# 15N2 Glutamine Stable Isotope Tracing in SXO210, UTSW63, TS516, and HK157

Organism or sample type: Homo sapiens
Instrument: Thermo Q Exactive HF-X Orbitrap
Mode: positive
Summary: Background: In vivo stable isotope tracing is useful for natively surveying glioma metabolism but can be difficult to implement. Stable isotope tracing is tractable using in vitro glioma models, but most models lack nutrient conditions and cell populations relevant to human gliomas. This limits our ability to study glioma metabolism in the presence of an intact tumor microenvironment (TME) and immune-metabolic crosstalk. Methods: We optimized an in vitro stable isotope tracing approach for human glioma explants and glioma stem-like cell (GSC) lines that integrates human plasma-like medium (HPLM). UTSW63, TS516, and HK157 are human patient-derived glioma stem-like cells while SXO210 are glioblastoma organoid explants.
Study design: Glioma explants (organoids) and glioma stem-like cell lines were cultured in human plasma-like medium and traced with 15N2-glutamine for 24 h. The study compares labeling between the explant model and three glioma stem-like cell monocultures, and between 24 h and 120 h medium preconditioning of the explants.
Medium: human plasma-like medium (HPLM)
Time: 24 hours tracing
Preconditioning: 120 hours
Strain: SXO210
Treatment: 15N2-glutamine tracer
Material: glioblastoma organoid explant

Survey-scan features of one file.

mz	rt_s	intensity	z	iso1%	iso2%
206.129	767	4.0e4	-	-	-
240.094	767	3.9e4	-	-	-
162.112	768	4.5e5	-	-	-
104.107	768	3.5e5	-	-	-
175.162	768	2.3e5	-	-	-
122.106	768	1.5e5	-	-	-
129.066	768	1.1e5	-	-	-
175.106	768	1.1e5	-	-	-
465.142	768	9.2e4	-	-	-
122.073	768	8.0e4	-	-	-
113.107	768	5.4e4	-	-	-
102.066	768	4.6e4	-	-	-
116.070	770	4.4e5	-	-	-
175.115	770	3.3e5	-	-	-
126.102	770	2.7e5	-	-	-
175.124	770	2.3e5	-	-	-
212.089	770	1.7e5	-	-	-
170.128	770	1.3e5	-	-	-
212.152	770	1.2e5	-	-	-
113.090	770	1.0e5	-	-	-
164.092	770	9.0e4	-	-	-
365.207	770	8.2e4	-	-	-
175.132	770	7.7e4	-	-	-
118.110	770	7.5e4	-	-	-
228.232	770	6.4e4	-	-	-
149.071	770	6.1e4	-	-	-
158.922	770	4.9e4	-	-	-
281.051	770	4.7e4	-	-	-
283.175	770	4.7e4	-	-	-
137.071	770	4.6e4	-	-	-
168.029	770	3.7e4	-	-	-
142.097	770	3.6e4	-	-	-
118.089	771	9.0e4	-	-	-
212.112	771	6.7e4	-	-	-
132.077	774	1.1e6	-	-	-
175.122	774	3.8e5	-	-	-
175.124	774	2.3e5	-	-	-
175.126	774	9.4e4	-	-	-
143.081	774	6.0e4	-	-	-
175.128	774	5.7e4	-	-	-
212.099	775	3.7e5	-	-	-
144.927	775	3.6e5	-	-	-
110.071	775	3.0e5	-	-	-
125.107	775	1.5e5	-	-	-
175.076	775	1.4e5	-	-	-
212.037	775	1.4e5	-	-	-
213.159	775	9.1e4	-	-	-
139.050	775	8.2e4	-	-	-
190.050	775	7.5e4	-	-	-
344.227	775	6.3e4	-	-	-
98.060	775	5.7e4	-	-	-
232.979	775	5.7e4	-	-	-
155.154	775	5.7e4	-	-	-
129.102	775	5.7e4	-	-	-
213.093	775	5.5e4	-	-	-
300.469	775	4.9e4	-	-	-
84.044	777	1.8e5	-	-	-
96.044	777	1.1e5	-	-	-
373.097	777	1.1e5	-	-	-
137.046	777	1.0e5	-	-	-
448.116	777	1.0e5	-	-	-
130.050	777	9.9e4	-	-	-
204.123	777	9.2e4	-	-	-
154.044	777	7.4e4	-	-	-
147.076	777	7.3e4	-	-	-
229.199	777	6.6e4	-	-	-
130.159	777	6.3e4	-	-	-
168.069	777	5.9e4	-	-	-
192.014	777	5.6e4	-	-	-
208.118	777	5.4e4	-	-	-
155.081	777	4.6e4	-	-	-
194.081	777	4.3e4	-	-	-
167.081	777	4.3e4	-	-	-
263.204	777	4.1e4	-	-	-
151.096	777	3.8e4	-	-	-
278.903	777	3.7e4	-	-	-
149.023	778	1.1e6	1	7	-
152.047	778	2.2e5	-	-	-
158.092	778	1.7e5	-	-	-
187.126	778	1.6e5	-	-	-
276.071	778	1.5e5	-	-	-
225.206	778	1.5e5	-	-	-
109.076	778	1.5e5	-	-	-
212.153	778	1.3e5	-	-	-
194.084	778	1.0e5	-	-	-
202.180	778	1.0e5	-	-	-
403.995	778	1.0e5	-	-	-
148.097	778	8.3e4	-	-	-
195.123	778	8.1e4	-	-	-
388.253	778	7.9e4	-	-	-
262.111	778	7.7e4	-	-	-
248.953	778	7.5e4	-	-	-
121.065	778	6.5e4	-	-	-
126.055	778	6.1e4	-	-	-
391.284	778	5.9e4	-	-	-
454.815	778	5.7e4	-	-	-
370.981	778	5.2e4	-	-	-
198.123	778	4.5e4	-	-	-
188.092	778	4.1e4	-	-	-
175.106	778	4.0e4	-	-	-
209.153	778	3.9e4	-	-	-
360.032	779	9.7e5	1	10	5
124.087	779	5.3e5	-	-	-
366.040	779	2.7e5	-	-	-
104.107	779	1.4e5	-	-	-
388.226	779	1.4e5	1	37	-
414.320	779	1.2e5	-	-	-
546.398	779	1.2e5	1	25	-
290.268	779	1.1e5	-	-	-
164.092	779	1.1e5	-	-	-
102.055	779	9.6e4	-	-	-
81.045	779	9.3e4	-	-	-
81.070	779	8.8e4	-	-	-
117.102	779	7.8e4	-	-	-
119.126	779	6.5e4	-	-	-
112.076	779	6.4e4	-	-	-
297.159	779	6.3e4	-	-	-
258.021	779	4.5e4	-	-	-
634.450	779	4.3e4	-	-	-
225.060	779	4.2e4	-	-	-
425.978	779	3.9e4	-	-	-
246.997	779	3.9e4	-	-	-
127.072	779	3.5e4	-	-	-
165.065	779	3.4e4	-	-	-
250.051	780	9.0e5	1	8	7
228.195	780	3.8e5	-	-	-
134.117	780	2.9e5	-	-	-
262.201	780	2.4e5	-	-	-
555.145	780	2.0e5	-	-	-
194.044	780	1.5e5	-	-	-
405.198	780	1.3e5	-	-	-
257.149	780	9.7e4	-	-	-
109.101	780	9.4e4	-	-	-
421.172	780	7.8e4	-	-	-
114.055	780	6.6e4	-	-	-
115.086	780	6.3e4	-	-	-
252.144	780	6.3e4	-	-	-
190.071	780	6.0e4	-	-	-
211.169	780	5.9e4	-	-	-
145.985	780	5.0e4	-	-	-
230.175	780	5.0e4	-	-	-
178.035	780	4.9e4	-	-	-
117.066	780	4.9e4	-	-	-
300.469	780	4.8e4	-	-	-
131.118	780	4.7e4	-	-	-
198.185	780	4.5e4	-	-	-
332.048	780	4.0e4	-	-	-
476.306	780	3.9e4	-	-	-
234.077	781	1.2e6	1	9	5
74.096	781	1.1e6	-	-	-
308.090	781	2.9e5	-	-	-
136.062	781	2.7e5	-	-	-
304.065	781	2.4e5	-	-	-
346.331	781	2.0e5	-	-	-
382.014	781	1.9e5	-	-	-
333.168	781	1.1e5	-	-	-
200.164	781	8.5e4	-	-	-
464.004	781	8.5e4	-	-	-
355.011	781	6.8e4	-	-	-
159.076	781	6.8e4	-	-	-
200.128	781	6.7e4	-	-	-
124.085	781	5.0e4	-	-	-
206.066	781	4.9e4	-	-	-
503.376	781	4.7e4	-	-	-
356.069	781	4.5e4	-	-	-
371.118	781	4.3e4	-	-	-
182.032	781	4.2e4	-	-	-
134.071	781	4.0e4	-	-	-
248.169	781	3.5e4	-	-	-
385.152	782	2.5e5	1	28	-
136.021	782	1.7e5	-	-	-
372.100	782	1.3e5	-	-	-
281.967	782	1.2e5	-	-	-
166.097	782	9.8e4	-	-	-
365.206	782	8.6e4	-	-	-
388.022	782	8.0e4	-	-	-
372.071	782	7.8e4	-	-	-
256.983	782	6.5e4	-	-	-
184.073	782	6.2e4	-	-	-
382.044	783	8.2e4	-	-	-
258.061	783	6.8e4	-	-	-
123.079	783	4.0e4	-	-	-
209.165	783	4.0e4	-	-	-
212.100	785	2.8e5	-	-	-
122.107	785	1.6e5	-	-	-
142.097	785	5.4e4	-	-	-
217.082	785	4.6e4	-	-	-
297.099	785	4.0e4	-	-	-
317.934	786	4.9e4	-	-	-
300.201	786	4.0e4	-	-	-
144.982	787	1.3e6	1	4	-
90.091	787	1.2e6	-	-	-
119.090	787	4.2e5	-	-	-
125.071	787	3.9e5	-	-	-
194.117	787	3.2e5	-	-	-
120.102	787	3.1e5	-	-	-
96.064	787	2.3e5	-	-	-
86.096	787	2.2e5	-	-	-
170.128	787	1.5e5	-	-	-
136.087	787	1.1e5	-	-	-
